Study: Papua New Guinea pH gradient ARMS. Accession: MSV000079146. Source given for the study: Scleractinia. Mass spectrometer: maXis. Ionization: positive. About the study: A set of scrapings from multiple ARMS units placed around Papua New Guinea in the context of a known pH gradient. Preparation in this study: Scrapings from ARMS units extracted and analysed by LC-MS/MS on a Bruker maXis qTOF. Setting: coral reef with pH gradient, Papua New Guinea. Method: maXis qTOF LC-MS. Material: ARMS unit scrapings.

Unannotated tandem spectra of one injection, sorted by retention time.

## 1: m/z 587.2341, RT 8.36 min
119.091 8
143.084 9
171.119 8
201.166 8
208.119 9
242.189 8
256.968 8
262.917 8
294.953 10
381.276 7
395.189 8
411.189 10
425.234 8
468.238 8
483.212 8
484.222 8
492.378 7
500.212 8
507.299 8
511.235 9
539.284 11
541.107 12
543.237 24
544.478 8
545.224 9
545.254 15
565.259 10
587.229 100

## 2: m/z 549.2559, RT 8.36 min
199.156 11
226.950 14
235.096 10
265.142 15
312.107 10
349.302 13
359.296 12
365.814 11
373.021 10
375.261 12
408.188 11
419.178 11
447.222 11
463.247 12
471.175 11
475.253 11
476.219 28
478.208 11
483.362 12
485.846 10
503.194 15
503.246 16
504.247 18
513.226 11
520.238 12
521.254 27
522.257 27
549.249 100

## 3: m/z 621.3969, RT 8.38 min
122.030 9
221.115 11
242.930 9
247.145 10
263.776 9
287.161 11
291.161 11
301.203 10
335.274 10
336.226 9
348.897 16
351.191 10
379.317 9
400.284 9
404.221 9
469.302 11
479.920 9
483.213 12
485.302 14
491.323 10
531.410 10
549.318 11
551.219 9
577.208 11
618.422 12
618.475 9
619.417 9
621.392 100

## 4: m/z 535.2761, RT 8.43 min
177.051 4
207.101 4
236.169 4
245.172 4
250.139 4
251.236 5
262.922 4
272.110 4
290.191 4
322.217 4
327.226 4
328.235 4
356.324 5
447.228 4
448.217 4
461.236 4
463.274 4
473.387 4
479.344 3
495.365 3
506.237 3
507.274 16
508.249 5
515.248 5
517.262 4
532.470 4
533.263 11
535.272 100

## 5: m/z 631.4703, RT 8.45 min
129.051 15
145.099 11
150.128 13
158.962 14
166.166 13
181.067 13
226.946 37
239.180 9
253.136 12
258.109 15
264.217 10
270.982 17
294.935 11
311.255 10
313.221 10
327.230 100
328.228 39
347.265 11
348.300 9
362.933 9
365.306 13
395.211 12
405.172 9
500.183 9
540.258 10
561.148 14
577.722 11
588.453 9

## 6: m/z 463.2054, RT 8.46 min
175.145 16
189.035 15
189.161 11
191.181 9
194.930 20
216.122 15
237.113 11
243.223 8
291.094 11
307.157 11
321.217 10
327.000 13
327.069 11
327.225 100
327.789 13
328.228 14
329.221 15
339.227 15
345.128 12
350.163 12
369.235 15
372.370 8
391.252 10
393.196 8
397.330 15
424.301 7
460.401 10
461.349 16

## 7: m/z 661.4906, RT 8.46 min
186.145 13
199.101 12
211.154 11
223.157 12
250.077 15
251.145 9
251.192 14
275.183 15
289.192 12
317.228 10
328.240 13
337.184 10
342.198 12
345.246 9
356.245 9
358.212 10
362.929 11
370.360 11
377.236 12
457.184 10
459.278 10
489.223 11
489.346 9
617.534 10
622.425 11
659.127 11
659.240 12
661.493 100

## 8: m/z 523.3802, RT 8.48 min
179.069 9
181.042 6
187.150 8
191.102 17
191.157 8
195.065 12
212.914 9
222.900 8
251.124 5
284.294 11
298.917 10
327.221 7
339.331 8
353.210 10
404.361 7
413.197 5
457.183 10
462.884 7
463.230 5
463.353 100
464.357 46
464.498 6
465.352 10
477.503 7
518.913 5
521.368 8

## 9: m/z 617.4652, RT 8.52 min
135.830 10
145.994 10
158.962 10
177.093 11
262.924 10
263.117 13
276.186 9
289.146 10
295.148 8
318.270 9
330.915 8
334.153 8
339.218 9
340.355 9
343.934 11
346.908 10
361.197 10
425.293 8
436.338 10
437.199 11
457.219 8
463.192 8
535.332 12
539.247 9
546.398 8
559.342 10
571.361 10
617.462 100

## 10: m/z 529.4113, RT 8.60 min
120.990 9
171.114 9
180.109 7
190.929 11
200.946 10
204.924 8
209.116 9
221.986 7
226.956 7
260.881 7
265.962 8
271.148 8
306.894 8
315.230 5
327.219 6
348.257 8
386.243 7
397.356 7
411.282 5
426.298 9
431.036 8
463.186 5
473.393 7
512.491 5
526.357 7
527.366 8
527.435 9
529.407 100

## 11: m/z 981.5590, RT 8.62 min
226.948 35
326.886 19
336.908 14
381.315 22
382.296 44
384.313 18
385.231 49
385.319 28
386.321 15
387.229 16
399.206 16
404.921 27
430.906 17
481.874 17
517.408 22
566.858 15
573.883 15
608.409 31
619.368 100
620.379 24
641.149 18
653.397 15
704.346 15
711.850 14
778.804 15
913.906 15
951.263 15
981.565 41

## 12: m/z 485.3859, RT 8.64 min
95.090 8
158.958 9
181.967 5
200.952 5
236.973 7
246.182 6
258.271 3
264.927 3
280.161 4
289.156 6
313.190 7
314.897 8
315.152 9
317.155 6
327.236 7
333.196 6
371.277 7
440.349 6
473.168 5
482.447 8
483.470 5
485.381 100

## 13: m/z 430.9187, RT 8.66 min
130.100 17
158.960 100
163.111 11
183.048 12
226.949 14
285.026 13
315.220 12
344.284 6
353.293 10
363.249 17
429.224 7
429.299 5

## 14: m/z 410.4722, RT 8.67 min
118.969 8
119.998 10
134.096 5
140.945 12
151.077 9
157.100 12
165.020 9
169.097 10
173.098 11
176.101 6
186.229 11
186.892 5
189.165 11
242.282 9
267.112 6
277.185 9
349.242 13
349.320 10
366.321 7
369.221 6
383.333 8
407.003 5
410.471 100

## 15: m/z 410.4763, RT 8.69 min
93.069 14
109.099 13
117.114 12
123.078 12
125.136 15
140.957 9
149.132 13
157.095 12
204.170 9
215.178 11
232.207 11
240.183 12
259.065 12
261.235 13
267.181 13
281.890 8
326.104 10
341.241 8
354.256 12
410.472 100

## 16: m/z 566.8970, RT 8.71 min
145.107 16
158.963 45
159.962 16
160.968 15
173.078 9
226.110 8
226.950 100
227.981 11
228.955 8
239.971 12
242.953 7
284.903 8
301.211 15
308.249 8
334.216 7
362.924 11
387.247 10
418.198 14
431.919 8
434.346 9
448.871 8
456.871 8
498.289 10
501.292 6
506.393 10
510.563 9
528.453 8
565.326 16

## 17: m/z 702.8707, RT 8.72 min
109.104 10
138.038 12
200.956 9
226.950 100
226.990 10
259.239 8
286.909 10
311.167 8
335.290 7
336.921 10
338.102 10
338.263 8
338.915 7
346.894 7
350.126 7
353.912 10
361.871 12
362.927 18
363.923 8
383.165 10
425.244 10
430.906 8
449.267 8
516.977 10
517.258 8
627.270 11
636.857 11
699.473 15

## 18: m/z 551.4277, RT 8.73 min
133.104 25
135.082 22
145.098 23
147.120 36
157.101 35
159.110 23
161.129 33
165.125 22
171.116 32
185.090 22
187.148 34
191.143 33
191.167 23
203.168 22
205.157 54
206.161 29
209.134 37
239.192 27
271.194 23
277.191 22
281.243 25
295.204 24
305.187 22
321.221 33
333.257 31
349.251 28
445.343 28
459.363 100

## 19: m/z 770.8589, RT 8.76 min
158.965 19
184.076 19
200.949 17
224.749 14
226.949 100
227.956 16
265.959 16
309.262 20
321.187 17
328.959 15
331.244 19
363.936 19
395.082 26
421.904 15
430.915 52
431.900 20
460.266 14
461.234 43
464.309 20
496.276 15
496.985 25
563.835 20
566.925 15
661.322 14
662.162 18
676.750 18
689.165 18
711.484 14

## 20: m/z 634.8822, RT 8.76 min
158.965 8
226.950 23
294.936 5
330.238 100
331.241 17

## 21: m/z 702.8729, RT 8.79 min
128.953 16
158.961 24
200.949 13
226.951 100
227.956 16
242.926 15
265.125 16
269.188 14
282.883 15
292.911 13
294.938 34
295.931 13
296.938 12
306.218 13
336.916 13
362.928 28
393.287 36
393.325 14
394.304 25
397.238 21
397.320 13
398.249 13
430.941 14
433.009 14
474.195 13
488.895 15
501.236 15
633.403 12

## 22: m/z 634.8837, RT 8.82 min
90.981 14
158.961 9
176.985 12
223.203 10
226.951 100
227.953 14
262.901 12
292.916 13
294.940 10
296.945 10
315.899 12
330.238 32
334.247 13
358.158 13
362.927 11
376.245 11
379.158 10
381.339 12
426.833 9
427.252 9
483.253 10
493.863 9
518.302 10
565.359 12
599.339 10
603.370 13
619.457 13
631.477 11

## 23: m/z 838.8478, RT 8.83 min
158.969 10
217.155 11
225.089 12
226.951 71
242.939 12
258.201 11
294.935 35
295.935 11
301.217 12
326.082 12
330.242 12
362.929 45
363.910 14
385.247 11
390.869 10
397.240 25
399.235 11
413.271 12
422.318 12
430.913 100
430.971 10
470.329 12
498.903 13
527.239 13
534.875 13
566.886 27
582.888 11
745.024 12

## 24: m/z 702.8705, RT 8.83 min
134.998 8
158.964 9
158.969 8
226.950 100
227.949 11
291.242 9
294.943 8
305.894 7
362.844 8
362.923 28
363.952 12
371.190 7
391.243 7
392.251 14
395.219 15
397.239 34
398.248 13
399.237 8
430.918 13
432.253 8
432.919 8
449.295 9
477.212 12
505.886 10
509.302 9
527.002 7
699.497 14
700.488 8

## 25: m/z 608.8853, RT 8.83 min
145.096 14
147.116 11
158.960 19
200.950 100
226.951 9
239.182 9
251.037 9
263.140 11
265.953 10
266.297 12
268.940 11
312.934 12
336.928 10
357.142 10
362.939 8
366.271 8
371.178 8
404.902 9
409.279 13
449.283 9
495.293 9
529.339 10
535.331 10
576.381 10
576.907 10
589.392 9
605.366 9
606.591 10

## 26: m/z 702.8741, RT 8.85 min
135.001 11
158.961 24
226.950 100
257.230 11
276.348 10
283.091 10
294.936 22
296.007 9
301.189 12
303.196 15
320.924 8
327.273 11
359.184 10
362.928 56
374.225 10
397.238 8
399.247 13
409.235 11
430.913 11
451.234 9
489.208 12
489.239 13
514.905 9
566.914 12
575.331 10
655.181 8
656.384 10
664.932 11

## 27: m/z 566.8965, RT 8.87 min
91.053 9
131.092 10
158.963 36
178.131 9
189.045 10
226.949 100
227.956 18
241.199 12
248.129 10
248.154 12
249.179 13
262.169 9
294.937 10
299.169 10
306.274 9
348.340 9
407.892 10
429.168 10
433.214 9
447.219 9
483.219 9
489.266 9
493.117 8
493.435 8
499.252 8
532.355 12
532.386 9
532.862 10

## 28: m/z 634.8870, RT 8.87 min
152.045 10
158.969 32
160.968 13
193.081 10
224.091 10
226.951 100
236.099 9
239.958 13
244.985 10
250.158 13
251.154 9
259.127 10
261.065 12
271.978 13
292.909 10
294.936 13
317.263 10
333.197 10
348.296 12
360.218 12
362.932 22
380.963 9
435.371 12
477.335 10
532.385 10
577.525 10
598.872 11
632.444 15

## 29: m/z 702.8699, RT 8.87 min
131.082 11
139.108 10
158.972 10
165.092 9
180.107 12
197.973 9
226.145 12
226.949 100
227.959 11
283.205 9
294.936 15
295.949 10
349.002 15
362.929 31
364.926 12
395.182 17
430.844 12
452.258 11
489.208 10
489.254 11
498.892 13
514.884 9
518.852 14
532.371 12
567.268 10
632.499 9
699.477 10
700.362 9

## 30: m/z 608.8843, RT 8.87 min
129.987 12
158.972 12
179.109 13
200.952 100
201.952 14
226.952 24
227.962 18
231.144 12
243.958 15
252.876 18
255.067 14
264.938 14
265.963 29
269.045 16
311.324 20
336.932 15
337.929 16
339.200 15
362.932 16
373.206 13
402.308 14
402.352 12
410.960 17
457.381 15
529.399 14
580.417 12
606.298 12
606.391 14

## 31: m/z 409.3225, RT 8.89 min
95.089 87
130.073 98
147.117 82
186.137 72
191.103 71
201.122 79
208.140 62
210.186 90
213.128 52
241.190 64
269.199 62
293.172 89
315.189 100
317.671 43
323.168 31
339.157 54
339.340 80

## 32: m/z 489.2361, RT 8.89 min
111.007 8
112.015 9
113.020 13
179.102 21
195.098 17
196.116 8
200.954 9
201.039 10
209.114 98
210.115 11
216.922 9
224.137 100
225.140 11
242.145 7
243.154 8
255.101 12
256.122 11
264.981 15
279.078 9
286.979 8
288.078 19
289.089 26
317.084 12
355.305 11
377.105 17
442.317 8
487.334 8
489.233 29

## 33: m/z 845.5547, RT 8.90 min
226.947 6
347.094 5
409.316 11
410.324 6
457.322 5
459.223 100
460.225 28
461.217 15
462.213 5

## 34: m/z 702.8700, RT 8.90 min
158.964 15
159.967 11
200.958 11
216.919 11
226.948 100
294.935 21
311.156 11
313.203 15
313.231 14
321.167 11
329.232 14
355.310 47
356.320 16
361.247 11
362.929 44
363.938 13
364.948 11
372.313 13
409.316 11
415.342 14
430.911 12
433.359 13
487.323 14
510.500 12
514.920 11
570.863 11
593.348 11
687.492 13

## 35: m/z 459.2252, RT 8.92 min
111.006 9
112.013 24
112.964 10
113.022 23
126.025 11
149.129 11
168.072 11
182.094 8
209.113 100
210.113 10
224.137 49
225.090 51
225.139 17
226.091 9
226.962 9
242.158 8
256.123 10
258.066 8
259.084 14
347.095 28
348.099 8
349.077 10
360.349 8
411.843 10
419.178 11
456.457 10
457.328 18
457.445 23

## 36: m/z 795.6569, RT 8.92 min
409.318 100
410.321 23
411.321 11
459.233 7

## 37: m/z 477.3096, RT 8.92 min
117.934 11
219.107 16
329.230 13
344.938 5
345.174 9
361.257 8
369.286 8
395.308 7
409.316 100
410.173 5
410.323 16
411.323 9
411.352 12
412.356 10
412.797 7
413.080 5
417.293 8
418.709 9
420.368 5
424.328 4
429.138 9
475.270 5
475.315 21

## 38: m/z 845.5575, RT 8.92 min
200.958 5
224.140 5
265.959 6
289.174 6
294.937 6
315.205 7
320.877 6
331.187 5
347.656 6
362.925 6
365.300 5
409.319 18
410.323 5
411.314 5
429.323 6
430.923 8
447.908 5
457.333 5
458.182 5
458.337 5
459.222 100
460.227 17
460.274 7
461.224 6
462.218 10
506.857 5
582.871 5
660.387 6

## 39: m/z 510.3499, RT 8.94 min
172.073 45
187.000 53
193.121 83
200.957 62
226.950 68
239.963 47
253.809 51
306.882 59
349.264 62
358.002 65
360.006 56
376.035 58
378.277 73
383.135 56
433.936 100
459.488 58
467.250 72
467.328 58
469.314 56
470.107 59
470.331 63
470.366 47
472.111 77
472.150 51
474.302 58
490.237 68
507.380 51
508.571 53

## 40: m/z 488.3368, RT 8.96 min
155.096 12
200.953 9
208.949 12
216.924 12
224.135 15
226.950 9
239.129 11
249.142 11
284.919 9
312.167 9
315.159 11
317.134 14
320.189 8
352.263 8
352.886 11
352.920 10
353.271 7
377.097 8
398.897 11
413.209 7
421.295 10
421.332 16
446.221 9
449.337 13
455.038 13
485.366 9
486.347 10
488.334 100

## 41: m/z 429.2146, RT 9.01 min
111.115 6
113.026 8
113.991 6
158.963 35
165.089 8
179.106 6
182.115 6
185.136 8
186.954 5
200.887 5
204.884 8
204.959 54
207.244 6
226.949 20
229.021 6
245.240 6
248.072 7
258.073 5
260.062 7
271.095 6
317.085 100
318.082 10
319.081 9
320.678 6
341.207 6
341.233 7
393.352 7
429.210 30

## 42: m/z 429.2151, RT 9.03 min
158.965 6
204.960 21
226.950 5
317.086 100
318.082 5
319.082 12
429.211 28

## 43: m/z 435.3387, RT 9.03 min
105.070 14
133.102 15
181.971 8
185.128 19
186.909 10
187.102 15
203.108 19
203.145 11
207.210 15
238.902 14
240.903 11
312.298 13
320.091 7
371.168 10
375.309 14
378.225 11
430.266 6
435.336 100

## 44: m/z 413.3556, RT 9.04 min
94.062 12
107.085 11
108.047 12
110.100 13
120.081 11
125.096 12
138.129 24
150.125 10
151.039 13
192.134 11
192.178 6
221.210 10
239.025 11
250.168 7
263.234 11
329.300 5
343.311 10
355.058 9
355.246 12
385.002 12
385.357 100
385.421 9
386.253 5
386.360 42
386.475 4
387.370 25
388.383 5

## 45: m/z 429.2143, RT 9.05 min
90.976 8
124.116 9
151.105 11
158.962 78
167.106 10
183.116 8
188.119 10
199.151 9
204.962 26
205.957 8
207.964 10
225.096 8
226.954 29
234.049 9
248.170 10
257.186 8
262.150 9
290.262 10
311.286 9
316.122 10
317.087 100
318.087 37
319.078 15
336.096 9
343.090 10
370.237 8
385.367 13
395.729 10

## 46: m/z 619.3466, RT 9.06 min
115.047 8
117.069 8
123.048 10
183.119 6
189.930 8
209.022 7
213.055 7
218.087 6
238.955 7
243.934 8
245.179 6
290.795 5
293.147 7
294.151 12
317.217 8
327.189 21
329.253 7
336.921 5
349.180 21
350.175 10
378.930 7
426.489 6
511.287 6
557.415 6
562.326 7
617.420 6
617.495 6
619.342 100

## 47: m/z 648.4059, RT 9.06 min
108.086 11
158.965 15
174.963 6
175.951 7
200.951 14
226.948 14
243.940 10
247.108 8
256.210 8
262.889 11
264.923 6
265.113 9
275.998 6
294.943 8
353.152 8
402.210 10
402.301 6
424.284 39
425.286 10
429.212 7
431.212 6
438.299 6
536.284 8
537.306 6
574.220 7
645.474 7
645.616 6
648.403 100

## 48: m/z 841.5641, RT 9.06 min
95.087 4
217.103 6
226.950 17
228.955 4
317.103 5
362.929 25
388.850 5
429.210 33
430.213 14
430.913 14
431.203 27
432.210 10
432.937 5
435.335 100
435.385 5
436.339 49
437.344 8
451.155 5
465.246 4
498.904 9
566.889 7
567.321 5
634.403 6
724.735 5

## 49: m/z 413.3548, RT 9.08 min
94.068 7
95.084 8
97.066 8
108.045 11
108.081 5
121.066 7
121.097 5
148.120 7
155.081 8
159.117 7
161.010 6
164.136 6
185.130 8
215.054 6
228.906 7
234.223 5
248.234 6
301.147 6
347.185 5
367.246 9
369.332 5
371.143 5
385.355 100
385.477 5
386.036 7
386.358 41
386.990 5
411.330 8

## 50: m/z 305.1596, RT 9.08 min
106.069 86
108.009 69
109.054 100
110.058 69
220.204 60
278.279 67
279.276 36
279.299 69
288.260 50
289.272 60

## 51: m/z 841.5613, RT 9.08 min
200.952 6
226.948 18
227.954 6
294.942 5
295.985 6
327.920 6
351.216 6
362.923 6
363.928 7
373.963 5
429.210 28
430.213 23
430.914 21
430.986 5
431.202 8
431.232 6
432.200 5
435.332 100
435.390 6
436.335 30
437.188 5
437.338 8
498.900 7
499.913 7
566.884 6
577.235 6
776.540 5
777.594 6
